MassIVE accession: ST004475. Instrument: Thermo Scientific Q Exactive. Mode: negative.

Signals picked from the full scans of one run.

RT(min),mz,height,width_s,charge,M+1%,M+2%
15.38,128.035,3.8e5,2,-,-,-
15.49,172.958,8.1e5,111,-,-,-
15.52,119.035,1.5e6,2,-,-,-
15.52,96.960,4.0e5,13,-,-,-
15.54,147.030,7.1e5,19,1,6,-
15.55,88.988,5.0e5,132,-,-,-
15.55,133.014,4.4e5,15,1,4,-
15.56,191.020,6.2e6,17,1,8,6
15.56,116.929,1.1e6,16,-,-,-
15.56,111.009,5.3e5,15,1,8,5
15.57,119.035,3.2e6,2,1,4,1
15.58,96.970,1.4e7,15,1,0,1
15.58,196.895,1.2e6,5,-,-,-
15.59,78.959,4.8e6,16,-,-,-
15.59,194.946,9.4e5,10,-,-,-
15.59,254.913,4.4e5,9,-,-,-
15.59,176.936,4.3e5,9,-,-,-
15.61,134.047,1.9e6,18,1,6,-
15.84,174.947,1.6e6,130,-,-,-
15.85,294.993,4.5e5,71,-,-,-
15.90,119.035,1.1e6,2,-,-,-
15.90,130.087,9.3e5,12,1,7,-
15.93,96.960,7.7e5,131,-,-,-
16.02,119.035,1.1e6,4,1,5,73
16.13,119.035,1.1e6,2,-,-,-
16.63,130.087,1.3e6,6,1,7,-
16.63,116.072,5.9e5,7,-,-,-
16.80,119.035,1.3e6,2,1,5,76
17.12,119.035,1.0e6,5,-,-,-
17.16,130.087,1.1e6,2,1,6,-
17.25,76.970,3.4e5,90,-,-,-
17.30,195.906,9.0e5,125,-,-,-
17.34,194.906,5.2e6,138,-,-,-
17.35,272.883,5.0e5,105,-,-,-
17.49,236.953,3.4e5,99,-,-,-
17.52,235.953,2.5e6,91,-,-,-
17.52,252.924,3.7e5,135,-,-,-
17.60,119.035,8.7e5,2,-,-,-
17.65,313.931,4.0e5,72,-,-,-
17.67,126.905,1.9e6,159,-,-,-
17.74,119.035,9.8e5,2,1,5,93
17.78,76.970,3.9e5,21,-,-,-
17.80,232.979,4.2e5,109,-,-,-
17.81,208.934,3.4e5,67,-,-,-
17.91,76.970,4.2e5,3,-,-,-
17.92,172.958,2.7e6,114,-,-,-
17.94,155.002,9.7e6,207,1,2,4
17.94,156.001,5.2e5,205,-,-,-
17.97,76.970,4.4e5,4,-,-,-
17.98,94.981,7.8e6,120,-,-,-
17.98,95.980,4.2e5,86,-,-,-
18.03,76.970,5.0e5,27,-,-,-
18.59,76.970,4.1e5,21,-,-,-
